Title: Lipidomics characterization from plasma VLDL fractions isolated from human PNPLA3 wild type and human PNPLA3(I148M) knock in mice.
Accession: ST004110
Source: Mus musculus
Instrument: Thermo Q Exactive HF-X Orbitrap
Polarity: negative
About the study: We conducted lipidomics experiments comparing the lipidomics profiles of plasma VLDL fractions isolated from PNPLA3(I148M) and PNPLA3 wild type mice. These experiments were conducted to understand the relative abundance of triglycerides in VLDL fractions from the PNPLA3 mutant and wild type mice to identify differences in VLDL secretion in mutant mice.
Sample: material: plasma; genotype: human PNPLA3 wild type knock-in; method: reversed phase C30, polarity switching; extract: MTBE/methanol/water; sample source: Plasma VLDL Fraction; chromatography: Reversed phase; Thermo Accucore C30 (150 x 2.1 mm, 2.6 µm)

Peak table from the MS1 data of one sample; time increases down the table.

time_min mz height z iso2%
3.06 249.9639 4.9e4 - -
3.06 504.8768 4.3e4 - -
3.07 204.9565 7.6e4 - -
3.07 248.8307 7.3e4 - -
3.07 380.9309 6.5e4 - -
3.07 556.8711 5.4e4 - -
3.09 242.1764 5.8e4 - -
3.12 224.8432 9.8e4 - -
3.12 426.8864 5.7e4 - -
3.12 508.8932 5.5e4 - -
3.13 616.8709 5.1e4 - -
3.15 540.3312 6.6e4 - -
3.15 247.7956 5.7e4 - -
3.15 540.9241 5.2e4 - -
3.16 658.8197 7.0e4 - -
3.19 346.9972 5.6e4 - -
3.21 272.8988 6.7e4 - -
3.21 312.9200 6.3e4 - -
3.21 588.8355 4.2e4 - -
3.22 844.9482 6.8e4 - -
3.22 250.9805 6.3e4 - -
3.24 424.8885 1.0e5 - -
3.24 602.8535 8.4e4 - -
3.24 652.8283 7.6e4 - -
3.24 224.8034 5.8e4 - -
3.24 490.8587 5.6e4 - -
3.25 349.8734 5.3e4 - -
3.25 249.9638 5.0e4 - -
3.25 294.9539 4.5e4 - -
3.29 640.8102 8.0e4 - -
3.30 576.8828 5.8e4 - -
3.30 371.1191 5.8e4 - -
3.30 638.8126 5.3e4 - -
3.32 249.0076 2.1e5 - -
3.33 339.9045 1.5e5 - -
3.33 248.9379 1.3e5 - -
3.34 244.0554 7.5e4 - -
3.36 642.8073 6.3e4 - -
3.36 272.0507 5.2e4 - -
3.37 316.0962 5.4e4 - -
3.39 248.7298 9.4e4 - -
3.39 505.9040 5.3e4 - -
3.40 572.3848 2.0e5 - -
3.40 513.3693 1.2e5 - -
3.40 248.8270 6.9e4 - -
3.40 212.9648 6.6e4 - -
3.40 249.9640 6.4e4 - -
3.40 222.8976 5.8e4 - -
3.40 532.9320 4.7e4 - -
3.40 494.8718 4.2e4 - -
3.42 641.3787 7.9e4 - -
3.42 348.8574 6.1e4 - -
3.42 394.8908 5.7e4 - -
3.42 514.8939 5.0e4 - -
3.43 248.9324 7.7e4 - -
3.45 380.9310 5.3e4 - -
3.45 349.8734 4.8e4 - -
3.48 249.0022 2.2e5 - -
3.48 490.8587 6.9e4 - -
3.48 346.9971 6.6e4 - -
3.48 249.2139 5.8e4 - -
3.48 334.0263 5.8e4 - -
3.48 569.8686 4.9e4 - -
3.49 484.3321 6.9e4 - -
3.49 480.9607 5.5e4 - -
3.49 301.5250 4.8e4 - -
3.51 249.1176 7.5e4 - -
3.51 540.9240 7.4e4 - -
3.52 588.8354 5.6e4 - -
3.54 248.9493 1.7e5 - -
3.54 227.9065 5.6e4 - -
3.54 279.0098 4.7e4 - -
3.54 393.9435 4.4e4 - -
3.55 321.2103 5.7e4 - -
3.57 573.8911 5.4e4 - -
3.58 440.8896 5.6e4 - -
3.58 222.8976 5.1e4 - -
3.63 486.9522 6.1e4 - -
3.63 250.1595 5.9e4 - -
3.63 272.8989 5.7e4 - -
3.63 229.0503 5.3e4 - -
3.63 460.8919 4.7e4 - -
3.66 249.0088 1.9e5 - -
3.66 350.2708 1.8e5 - -
3.66 371.8762 7.2e4 - -
3.66 371.1189 6.3e4 - -
3.67 248.9369 1.1e5 - -
3.67 357.9045 8.9e4 - -
3.67 556.8707 6.5e4 - -
3.67 348.8826 5.4e4 - -
3.67 390.8219 4.4e4 - -
3.71 242.1764 6.5e4 - -
3.71 279.0098 5.8e4 - -
3.71 200.9190 4.4e4 - -
3.72 248.8299 8.9e4 - -
3.72 339.2005 4.9e4 - -
3.72 227.9067 4.4e4 - -
3.72 587.9070 4.3e4 - -
3.73 514.8937 5.8e4 - -
3.76 616.8696 5.6e4 - -
3.76 380.9307 5.6e4 - -
3.76 272.0507 5.0e4 - -
3.76 230.0415 4.3e4 - -
3.78 249.9636 4.5e4 - -
3.79 249.0143 7.2e4 - -
3.79 230.9560 6.7e4 - -
3.79 204.9564 5.6e4 - -
3.79 452.9234 4.2e4 - -
3.81 680.4144 1.0e5 - -
3.81 508.8930 6.6e4 - -
3.81 470.9133 4.5e4 - -
3.82 247.7957 6.4e4 - -
3.84 347.8760 6.7e4 - -
3.85 494.8525 4.9e4 - -
3.85 590.8980 4.9e4 - -
3.85 242.1765 4.3e4 - -
3.87 540.9237 6.7e4 - -
3.87 201.0988 5.4e4 - -
3.88 492.8560 7.4e4 - -
3.88 349.8735 5.9e4 - -
3.88 248.8261 5.7e4 - -
3.90 312.9201 5.8e4 - -
3.90 244.1137 4.4e4 - -
3.91 472.9112 5.8e4 - -
3.93 346.9972 7.1e4 - -
3.93 634.8810 5.7e4 - -
3.93 353.9547 4.4e4 - -
3.96 248.7302 9.0e4 - -
3.96 640.8099 8.1e4 - -
3.96 506.8719 6.1e4 - -
3.96 371.1190 5.9e4 - -
3.96 316.0965 5.8e4 - -
3.96 212.9790 5.2e4 - -
3.96 301.5250 4.8e4 - -
3.97 554.9386 4.2e4 - -
3.97 576.8828 4.2e4 - -
3.99 844.9481 7.1e4 - -
3.99 494.8528 6.6e4 - -
3.99 548.8826 6.2e4 - -
3.99 223.7977 5.6e4 - -
3.99 480.9606 5.1e4 - -
4.03 621.8690 4.5e4 - -
4.05 212.9649 7.4e4 - -
4.06 362.9418 4.2e4 - -
4.08 616.8704 5.9e4 - -
4.08 582.8824 4.5e4 - -
4.08 587.9066 4.4e4 - -
4.09 294.9538 6.7e4 - -
4.09 242.1766 5.7e4 - -
4.11 514.8940 6.6e4 - -
4.12 230.9560 9.6e4 - -
4.12 285.9092 5.5e4 - -
4.14 249.9637 5.2e4 - -
4.14 316.9608 4.8e4 - -
4.15 452.9232 5.2e4 - -
4.15 636.8778 4.7e4 - -
4.17 250.1595 7.6e4 - -
4.17 247.7954 5.9e4 - -
4.18 227.0281 7.2e4 - -
4.20 208.0725 6.8e4 - -
4.20 506.8717 4.8e4 - -
4.21 347.8758 7.3e4 - -
4.21 362.8761 7.3e4 - -
4.23 356.8883 5.2e4 - -
4.23 312.9201 4.8e4 - -
4.24 353.9547 6.1e4 - -
4.27 248.9493 1.9e5 - -
4.27 634.8812 6.1e4 - -
4.27 249.9639 5.6e4 - -
4.30 522.9100 7.2e4 - -
4.30 225.9082 6.4e4 - -
4.30 349.8733 6.2e4 - -
4.30 392.8200 5.5e4 - -
4.30 572.8223 4.3e4 - -
4.31 371.1190 4.9e4 - -
4.31 505.9034 4.7e4 - -
4.33 346.9971 6.8e4 - -
4.33 393.9431 5.7e4 - -
4.34 338.2706 2.0e5 - -
4.36 334.0263 5.6e4 - -
4.36 532.9319 5.3e4 - -
4.37 590.8972 6.2e4 - -
4.39 456.8979 8.5e4 - -
4.39 472.9111 6.0e4 - -
4.40 250.9805 7.3e4 - -
4.40 224.8033 4.7e4 - -
4.42 204.9565 5.6e4 - -
4.43 248.9324 5.9e4 - -
4.45 460.8920 5.4e4 - -
4.47 506.8718 5.7e4 - -
4.48 224.8364 9.6e4 - -
4.48 219.0984 7.7e4 - -
4.48 357.9045 7.5e4 - -
4.48 380.9311 6.0e4 - -
4.48 494.8531 5.6e4 - -
4.48 470.9130 5.3e4 - -
4.50 285.9092 7.3e4 - -
4.53 201.0989 5.2e4 - -
4.53 521.8902 5.2e4 - -
4.53 249.9634 4.9e4 - -
4.54 588.8352 8.1e4 - -
4.54 548.8828 5.4e4 - -
4.54 392.8197 4.3e4 - -
4.57 233.9309 1.7e5 - -
4.57 508.8935 8.5e4 - -
4.57 349.8731 6.8e4 - -
4.57 212.9790 6.1e4 - -
4.57 239.9029 5.8e4 - -
4.57 371.1192 5.6e4 - -
4.58 245.9889 4.5e4 - -
4.60 326.2703 1.3e5 - -
4.60 636.8777 6.2e4 - -
4.60 301.5260 5.2e4 - -
4.60 272.0509 4.7e4 - -
4.62 224.8405 1.2e5 - -
4.62 504.8772 5.2e4 - -
4.62 230.0415 4.7e4 - -
4.63 346.9974 6.7e4 - -
4.65 249.1167 9.3e4 - -
4.65 492.8559 8.8e4 - -
4.65 312.9202 4.7e4 - -
4.68 249.9639 5.8e4 - -
4.71 334.0266 4.6e4 - -
4.72 616.8701 8.0e4 - -
4.72 588.8353 6.6e4 - -
4.75 249.2146 5.1e4 - -
4.76 304.9143 9.2e4 - -
4.76 285.9090 8.1e4 - -
4.76 514.8936 7.7e4 - -
4.76 480.9605 7.0e4 - -
4.76 470.9128 4.2e4 - -
4.79 590.8978 6.6e4 - -
4.81 248.9973 2.1e5 - -
4.81 243.0604 5.3e4 - -
4.82 249.9638 6.4e4 - -
4.82 460.8920 6.4e4 - -
4.84 552.9424 9.3e4 - -
4.85 576.8828 7.5e4 - -
4.88 235.9193 6.4e4 - -
4.88 242.1765 5.9e4 - -
4.88 548.8820 4.9e4 - -
4.90 346.8601 6.5e4 - -
4.90 225.9082 6.0e4 - -
4.90 348.8581 5.8e4 - -
4.90 349.8735 5.3e4 - -
4.91 505.9037 6.5e4 - -
4.91 584.8411 6.3e4 - -
4.91 556.8712 5.9e4 - -
4.91 621.8679 5.2e4 - -
4.91 574.8186 4.2e4 - -
4.93 250.1595 8.0e4 - -
4.93 247.7957 7.4e4 - -
4.93 272.0508 5.5e4 - -
4.93 372.9016 4.8e4 - -
4.94 568.3628 5.8e4 - -
4.94 294.9538 5.3e4 - -
4.97 522.9100 8.6e4 - -
4.97 472.9113 6.1e4 - -
5.00 249.1206 5.5e4 - -
5.00 399.9597 4.5e4 - -
5.02 490.8585 7.8e4 - -
5.02 357.9045 6.8e4 - -
5.02 334.0264 5.6e4 - -
5.02 393.9432 5.5e4 - -
5.03 248.9371 1.4e5 - -
5.03 301.5280 5.4e4 - -
5.06 248.9494 1.9e5 - -
5.08 230.9560 7.4e4 - -
5.08 251.0916 7.1e4 - -
5.09 584.8408 6.8e4 - -
5.11 248.8281 8.7e4 - -
5.11 208.0726 8.0e4 - -
5.11 634.8803 7.1e4 - -
5.11 452.9234 6.3e4 - -
5.12 249.9638 5.0e4 - -
5.14 349.8734 5.6e4 - -
5.15 602.8533 8.2e4 - -
5.15 494.8527 7.3e4 - -
5.15 243.0605 5.3e4 - -
5.15 244.1139 4.6e4 - -
5.17 460.8915 6.9e4 - -
5.20 506.8720 6.4e4 - -
5.20 632.8831 5.4e4 - -
5.20 600.9189 4.8e4 - -
5.20 690.7836 4.3e4 - -
5.21 242.1765 7.6e4 - -
5.21 587.9071 5.5e4 - -
5.21 668.8413 4.4e4 - -
5.23 212.9648 6.3e4 - -
5.24 576.8825 6.0e4 - -
5.25 235.9193 6.4e4 - -
5.25 393.9435 5.8e4 - -
5.25 452.9232 4.4e4 - -
5.27 490.8584 6.2e4 - -
5.28 311.1689 7.4e4 - -
5.28 212.9789 6.6e4 - -
5.30 248.9326 8.9e4 - -
5.30 505.9036 5.9e4 - -
5.30 249.9635 5.7e4 - -
5.31 249.1153 7.0e4 - -
5.31 548.8828 6.0e4 - -
5.31 312.9196 4.3e4 - -
5.33 348.8579 1.1e5 - -
5.33 522.9099 7.5e4 - -
5.34 212.8816 7.6e4 - -
5.34 285.9092 6.7e4 - -
5.36 369.8785 8.6e4 - -
5.36 229.0081 6.2e4 - -
5.36 598.9224 6.1e4 - -
5.36 415.9253 4.8e4 - -
5.37 534.9313 8.6e4 - -
5.37 486.9522 8.3e4 - -
5.37 249.1175 7.7e4 - -
5.37 540.9236 7.0e4 - -
5.37 600.9191 5.6e4 - -
5.37 474.9077 4.4e4 - -
5.39 249.9641 6.0e4 - -
5.39 452.9232 5.5e4 - -
5.39 239.9028 5.3e4 - -
5.42 346.9973 7.0e4 - -
5.42 304.9144 6.8e4 - -
5.45 638.8129 8.3e4 - -
5.45 242.1765 7.7e4 - -
5.45 272.0507 5.4e4 - -
5.46 362.8759 7.3e4 - -
5.51 668.8420 5.0e4 - -
5.51 230.9560 5.0e4 - -
5.52 244.0552 8.3e4 - -
5.52 251.0917 6.1e4 - -
5.52 574.8182 4.4e4 - -
5.54 316.0963 5.9e4 - -
5.54 844.9486 5.0e4 - -
5.55 472.9112 6.9e4 - -
5.55 532.9313 4.4e4 - -
5.55 334.0266 4.3e4 - -
5.57 212.9106 5.8e4 - -
5.57 299.0980 4.5e4 - -
5.58 248.8273 8.2e4 - -
5.58 346.8600 6.8e4 - -
5.60 590.8976 7.2e4 - -
5.63 242.1765 6.6e4 - -
5.64 250.1598 8.0e4 - -
5.64 247.7953 6.5e4 - -
5.64 371.1188 6.0e4 - -
5.64 330.1118 4.6e4 - -
5.66 452.9236 8.6e4 - -
5.66 540.9241 5.4e4 - -
5.66 571.8930 4.9e4 - -
5.67 212.9790 5.6e4 - -
5.67 285.9094 5.4e4 - -
5.69 311.1692 9.0e4 - -
5.69 658.8198 8.1e4 - -
5.69 668.8412 5.6e4 - -
5.70 584.8403 4.5e4 - -
5.72 602.8537 8.8e4 - -
5.72 642.8069 7.3e4 - -
5.72 249.9640 6.7e4 - -
5.73 224.8387 9.9e4 - -
5.73 253.1447 6.1e4 - -
5.73 572.8223 5.2e4 - -
5.74 248.8270 7.7e4 - -
5.74 480.9605 6.7e4 - -
5.77 376.0679 5.3e4 - -
5.77 844.9483 5.2e4 - -
5.77 632.8835 4.9e4 - -
5.80 249.0110 1.4e5 - -
5.82 262.9895 9.5e4 - -
5.82 229.0081 8.3e4 - -
5.82 243.0604 7.6e4 - -
5.82 347.8757 7.3e4 - -
5.82 519.9192 5.2e4 - -
5.83 304.9145 6.8e4 - -
5.83 490.8589 6.6e4 - -
5.85 471.9426 4.2e4 - -
5.88 224.8382 1.1e5 - -
5.88 346.8600 6.9e4 - -
5.88 532.9313 4.4e4 - -
5.89 250.9805 1.4e5 - -
5.91 566.8924 4.8e4 - -
5.91 567.8711 4.5e4 - -
5.92 227.0281 7.8e4 - -
5.94 250.1597 6.3e4 - -
5.94 494.8528 6.0e4 - -
5.95 540.9238 6.1e4 - -
5.98 472.9116 7.3e4 - -
6.00 556.8710 8.1e4 - -
6.00 486.9528 6.9e4 - -
6.00 262.9897 6.5e4 - -
6.01 247.7954 6.1e4 - -
6.03 272.0508 7.1e4 - -
6.03 688.7859 5.5e4 - -
6.03 249.9639 4.9e4 - -
6.04 212.9105 1.6e5 - -
6.06 504.8770 4.6e4 - -
6.07 256.9554 1.0e5 - -
6.07 838.9484 5.0e4 - -
6.07 508.8704 4.3e4 - -
6.09 666.8433 4.5e4 - -
6.10 249.1167 9.2e4 - -
6.10 600.9196 5.6e4 - -
